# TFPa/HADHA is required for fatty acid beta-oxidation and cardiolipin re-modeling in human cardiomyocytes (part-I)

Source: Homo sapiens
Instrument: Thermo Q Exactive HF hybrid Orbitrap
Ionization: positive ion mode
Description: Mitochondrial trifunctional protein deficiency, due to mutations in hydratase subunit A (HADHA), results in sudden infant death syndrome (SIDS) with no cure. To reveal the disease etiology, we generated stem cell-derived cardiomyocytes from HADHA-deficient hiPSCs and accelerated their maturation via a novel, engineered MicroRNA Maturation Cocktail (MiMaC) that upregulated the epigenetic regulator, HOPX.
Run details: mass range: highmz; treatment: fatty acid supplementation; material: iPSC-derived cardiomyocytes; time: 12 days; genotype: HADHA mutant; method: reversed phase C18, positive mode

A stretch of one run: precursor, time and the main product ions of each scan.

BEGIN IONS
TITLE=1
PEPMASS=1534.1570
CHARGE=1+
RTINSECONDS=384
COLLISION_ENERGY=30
780.5845 6
639.5751 12
613.5489 8
392.2927 67
389.3048 100
363.2893 53
307.2981 10
304.2116 10
294.3158 16
135.1167 8
133.1009 5
121.1013 12
109.1011 9
107.0854 9
105.0695 7
95.0855 13
93.0701 15
91.0541 7
81.0700 14
79.0543 10
END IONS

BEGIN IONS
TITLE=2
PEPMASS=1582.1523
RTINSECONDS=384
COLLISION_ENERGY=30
802.5718 100
759.5324 27
661.5474 12
491.2567 5
304.1937 4
184.0734 6
164.0086 20
120.9662 18
END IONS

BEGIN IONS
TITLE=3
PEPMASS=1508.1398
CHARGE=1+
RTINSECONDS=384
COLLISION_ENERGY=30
613.5561 25
496.9370 17
392.2944 32
363.2889 100
304.2287 19
304.1946 40
91.6699 19
END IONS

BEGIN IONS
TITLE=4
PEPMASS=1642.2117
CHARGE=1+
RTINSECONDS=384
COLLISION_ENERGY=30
862.6293 100
803.5549 11
785.5280 9
714.2533 14
679.5631 53
598.5233 8
551.9868 9
405.2432 8
304.2103 63
225.5765 8
146.9818 39
115.9841 7
86.0964 10
END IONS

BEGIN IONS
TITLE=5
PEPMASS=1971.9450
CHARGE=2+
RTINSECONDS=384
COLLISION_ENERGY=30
3740.4680 8
2690.5933 8
1988.3142 7
1439.4076 6
825.5546 11
824.5505 33
803.5715 33
802.5731 100
759.5229 34
713.3188 12
511.3889 7
389.3043 13
304.2120 38
209.2935 6
184.0735 12
183.5690 6
164.0084 15
120.9659 14
119.5389 6
118.8933 6
116.1562 6
73.6501 6
END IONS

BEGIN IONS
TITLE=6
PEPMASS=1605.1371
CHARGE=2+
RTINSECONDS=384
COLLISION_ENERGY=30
2274.2449 5
1490.1415 4
942.3672 5
825.5599 92
824.5533 100
710.8885 4
304.2094 21
240.1355 4
185.9897 4
184.0729 7
167.9794 22
158.6023 5
END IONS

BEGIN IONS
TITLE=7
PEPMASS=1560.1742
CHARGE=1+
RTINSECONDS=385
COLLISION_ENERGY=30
780.5852 7
640.5754 8
639.5709 9
393.2960 14
392.2922 34
390.3085 38
389.3050 100
307.2988 6
294.3152 12
135.1167 6
133.1010 4
121.1012 8
119.0853 5
109.1012 6
107.0853 6
105.0699 5
95.0855 12
93.0702 11
91.0543 9
83.0855 6
81.0700 15
79.0543 11
END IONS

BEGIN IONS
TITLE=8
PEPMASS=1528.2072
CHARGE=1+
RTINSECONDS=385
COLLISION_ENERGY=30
748.6201 19
304.2216 11
184.0734 100
END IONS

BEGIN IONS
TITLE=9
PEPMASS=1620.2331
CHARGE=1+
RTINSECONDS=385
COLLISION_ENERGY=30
841.6451 13
840.6445 13
304.2260 11
184.0733 100
86.0967 6
END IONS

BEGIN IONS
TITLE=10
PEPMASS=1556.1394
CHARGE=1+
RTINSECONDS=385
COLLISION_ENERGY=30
866.0122 18
803.5701 92
802.5645 100
777.5532 38
776.5506 83
733.5097 20
635.5313 17
304.2043 100
276.5642 19
184.0735 73
178.4160 20
173.6368 18
164.0086 80
124.1186 16
120.9661 63
86.0965 18
77.2460 16
73.8260 18
70.0770 14
END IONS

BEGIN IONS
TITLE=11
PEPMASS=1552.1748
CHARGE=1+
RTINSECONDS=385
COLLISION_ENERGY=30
943.1010 22
798.5381 30
710.9035 33
631.5671 100
389.3050 79
304.1981 96
184.0743 48
176.6802 21
132.1812 22
80.5490 21
END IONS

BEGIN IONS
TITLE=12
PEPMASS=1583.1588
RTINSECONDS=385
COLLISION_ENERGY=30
803.5769 90
802.5739 100
760.5308 22
759.5291 17
624.8980 10
600.7543 12
551.6782 11
304.2022 50
185.9907 10
164.0076 37
159.9153 9
135.4385 12
120.9661 42
END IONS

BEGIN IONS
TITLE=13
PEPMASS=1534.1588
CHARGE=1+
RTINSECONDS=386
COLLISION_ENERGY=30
1316.9530 14
751.9906 14
710.8470 16
438.6232 15
392.2920 63
391.7810 13
389.3051 100
363.2889 54
340.0316 13
304.2116 63
300.4004 12
122.0643 12
116.0443 11
93.0696 15
90.2692 11
81.0698 18
77.6728 11
74.3073 11
END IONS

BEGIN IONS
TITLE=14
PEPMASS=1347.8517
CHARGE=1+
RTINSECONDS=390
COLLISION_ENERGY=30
1347.8485 100
1144.7726 6
982.7126 46
820.6738 6
388.1209 2
304.2044 6
226.0691 2
END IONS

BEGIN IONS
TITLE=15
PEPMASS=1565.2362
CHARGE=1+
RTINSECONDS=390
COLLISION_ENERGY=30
835.6675 100
776.5930 57
712.5970 5
652.5997 77
304.2082 13
184.0731 15
146.9819 20
86.0965 22
END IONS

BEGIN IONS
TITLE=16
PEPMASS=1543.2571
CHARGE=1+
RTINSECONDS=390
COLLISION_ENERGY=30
813.6848 11
304.2015 5
184.0734 100
86.0966 7
END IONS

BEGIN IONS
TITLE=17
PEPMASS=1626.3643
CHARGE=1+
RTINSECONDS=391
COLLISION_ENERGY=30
814.6882 5
813.6819 6
185.0770 6
184.0734 100
124.9999 6
86.0965 10
END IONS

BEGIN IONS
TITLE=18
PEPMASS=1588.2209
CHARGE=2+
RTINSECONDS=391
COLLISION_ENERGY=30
2642.0947 8
2541.8506 8
2519.2559 8
1588.2166 66
1572.4293 9
1324.5599 9
836.6662 96
835.6654 88
777.5953 71
776.5900 87
710.9095 10
653.6030 96
652.5995 100
372.9215 7
304.2296 15
304.1891 14
184.0736 98
146.9815 30
86.0966 58
77.7024 7
END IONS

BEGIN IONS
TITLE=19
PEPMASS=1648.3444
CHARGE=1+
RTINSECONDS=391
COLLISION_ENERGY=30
836.6692 98
835.6658 100
777.5943 45
776.5916 60
653.6046 61
652.5995 84
304.2057 12
146.9819 28
86.0964 28
END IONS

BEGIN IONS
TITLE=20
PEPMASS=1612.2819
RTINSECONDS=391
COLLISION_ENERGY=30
185.0766 4
184.0734 100
124.9998 4
86.0965 9
END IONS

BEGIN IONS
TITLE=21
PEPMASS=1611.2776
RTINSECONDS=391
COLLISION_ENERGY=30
813.6854 4
184.0734 100
124.9998 4
86.0964 11
END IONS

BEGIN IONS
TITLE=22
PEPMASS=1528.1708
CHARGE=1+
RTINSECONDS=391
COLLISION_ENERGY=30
798.5880 5
657.5829 100
589.5486 5
392.2919 6
339.2888 27
304.2203 15
97.0655 4
95.0855 4
END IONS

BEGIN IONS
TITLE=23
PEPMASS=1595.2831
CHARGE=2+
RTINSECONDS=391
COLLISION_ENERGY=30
813.6818 11
652.6007 8
304.2078 12
184.0734 100
86.0962 8
END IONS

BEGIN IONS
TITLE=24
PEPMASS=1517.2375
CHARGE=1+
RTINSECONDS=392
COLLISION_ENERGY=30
787.6681 4
304.2252 9
184.0734 100
86.0965 12
END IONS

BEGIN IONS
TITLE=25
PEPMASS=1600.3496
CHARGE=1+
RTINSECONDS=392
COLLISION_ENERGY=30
185.0768 6
184.0733 100
124.9999 7
86.0964 11
END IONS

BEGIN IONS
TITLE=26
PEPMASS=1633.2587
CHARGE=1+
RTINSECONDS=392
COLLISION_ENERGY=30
1261.2350 5
836.6671 100
835.6667 92
777.5940 40
776.5952 48
653.6036 71
652.6020 71
317.0182 5
304.2001 17
282.3879 5
184.0726 29
168.9429 4
146.9820 18
111.2286 5
86.0964 33
END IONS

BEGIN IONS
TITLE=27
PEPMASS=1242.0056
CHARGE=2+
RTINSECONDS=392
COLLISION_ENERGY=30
1649.3118 6
836.6699 44
835.6674 100
777.5947 24
776.5926 59
653.6044 25
652.6003 82
304.2068 9
146.9817 17
86.0966 22
END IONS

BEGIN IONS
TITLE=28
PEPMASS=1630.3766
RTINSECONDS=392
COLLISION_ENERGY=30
186.0783 10
185.0770 20
184.0734 100
124.9998 7
86.0965 11
END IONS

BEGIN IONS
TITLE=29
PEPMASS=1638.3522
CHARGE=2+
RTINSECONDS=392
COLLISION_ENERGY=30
835.6603 5
814.6929 6
813.6826 5
652.6013 5
304.2086 16
198.0892 5
184.0734 100
86.0965 16
END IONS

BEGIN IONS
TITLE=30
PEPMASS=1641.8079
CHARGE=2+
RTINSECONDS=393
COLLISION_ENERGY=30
1573.4829 5
1292.1490 4
1223.2621 4
1009.7527 5
836.6651 9
835.6684 28
776.5898 23
710.8762 5
653.6005 8
652.6031 27
304.2172 18
184.0736 100
147.0776 4
115.0742 4
113.1398 4
93.2820 4
86.0963 23
END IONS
